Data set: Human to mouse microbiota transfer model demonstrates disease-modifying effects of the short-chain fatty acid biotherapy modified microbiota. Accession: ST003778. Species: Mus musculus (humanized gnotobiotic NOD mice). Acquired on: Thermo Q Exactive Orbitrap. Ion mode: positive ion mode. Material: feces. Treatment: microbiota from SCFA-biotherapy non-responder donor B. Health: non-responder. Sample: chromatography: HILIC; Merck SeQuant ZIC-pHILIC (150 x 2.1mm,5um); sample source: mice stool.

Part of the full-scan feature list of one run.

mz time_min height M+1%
121.0650 2.80 4.0e6 -
141.1138 2.80 1.3e6 -
138.0917 2.90 1.8e6 8
884.5448 3.07 2.7e6 57
740.5180 3.07 1.7e6 -
594.5114 3.12 2.8e6 -
568.4953 3.15 1.3e6 -
613.5246 3.15 1.1e6 -
592.4956 3.16 3.2e6 40
586.5079 3.16 1.5e6 40
610.5424 3.16 1.1e6 -
536.1668 3.19 3.0e6 50
610.5040 3.19 2.1e6 55
577.4822 3.19 2.0e6 -
650.5377 3.19 1.9e6 52
682.5412 3.19 1.6e6 -
575.4674 3.19 1.2e6 -
663.4541 3.21 3.9e6 44
612.5199 3.21 3.2e6 -
610.1853 3.21 1.5e6 -
796.5956 3.21 1.5e6 -
652.5521 3.21 1.5e6 50
628.5155 3.21 1.4e6 -
596.5305 3.21 1.2e6 -
632.5267 3.22 3.7e6 48
595.4940 3.22 2.0e6 26
610.5479 3.22 1.9e6 38
739.5008 3.22 1.4e6 -
591.4398 3.22 1.4e6 52
473.4001 3.22 1.3e6 -
594.2800 3.22 1.2e6 -
658.5439 3.22 1.0e6 -
878.5684 3.24 2.1e6 70
852.5545 3.24 1.3e6 54
760.5844 3.25 2.0e6 -
436.3222 3.25 1.6e6 -
684.5515 3.25 1.4e6 36
450.3950 3.25 1.2e6 -
648.5218 3.25 1.1e6 42
593.2771 3.27 2.5e6 -
783.5742 3.27 2.1e6 -
602.4998 3.27 1.8e6 -
759.5729 3.27 1.7e6 -
790.5753 3.27 1.2e6 -
786.5994 3.27 1.0e6 -
425.3782 3.27 1.0e6 -
806.5695 3.28 3.8e6 62
346.2766 3.28 2.9e6 26
784.5846 3.28 2.0e6 -
394.3320 3.28 1.1e6 -
792.5931 3.30 3.4e6 55
447.3477 3.30 1.9e6 -
404.2873 3.30 1.6e6 -
412.3662 3.30 1.4e6 -
379.2386 3.30 1.4e6 -
382.3322 3.30 1.2e6 -
761.5865 3.30 1.0e6 -
463.3790 3.31 4.7e6 43
782.5697 3.31 3.6e6 -
626.4994 3.31 1.6e6 -
585.4743 3.31 1.2e6 -
854.5679 3.31 1.2e6 67
427.3578 3.33 4.7e6 -
399.3630 3.33 1.8e6 -
497.3243 3.33 1.8e6 -
433.2864 3.33 1.6e6 -
480.4061 3.33 1.4e6 -
766.5746 3.33 1.4e6 -
761.5904 3.33 1.2e6 -
444.3517 3.33 1.0e6 -
413.3423 3.33 1.0e6 -
403.2850 3.34 5.3e6 -
430.3771 3.34 3.3e6 25
385.3474 3.34 2.4e6 -
479.3733 3.34 2.2e6 -
780.5510 3.34 2.1e6 51
328.2344 3.34 1.6e6 -
383.3321 3.34 1.5e6 -
573.4523 3.34 1.2e6 -
958.6466 3.34 1.1e6 -
422.3274 3.36 4.2e6 41
466.3899 3.36 4.2e6 37
411.3628 3.36 3.8e6 -
338.3422 3.36 3.2e6 -
459.3477 3.36 2.8e6 -
758.5699 3.36 2.5e6 -
329.2495 3.36 2.2e6 -
151.0761 3.36 1.8e6 -
493.2940 3.36 1.8e6 41
419.3526 3.36 1.4e6 -
396.3116 3.37 3.8e6 -
431.3528 3.37 2.9e6 39
415.3579 3.37 2.6e6 -
339.2897 3.37 2.5e6 -
165.0912 3.37 1.9e6 -
427.3218 3.37 1.7e6 -
460.3466 3.37 1.6e6 -
710.5757 3.37 1.6e6 -
464.4111 3.37 1.3e6 -
398.3267 3.37 1.2e6 -
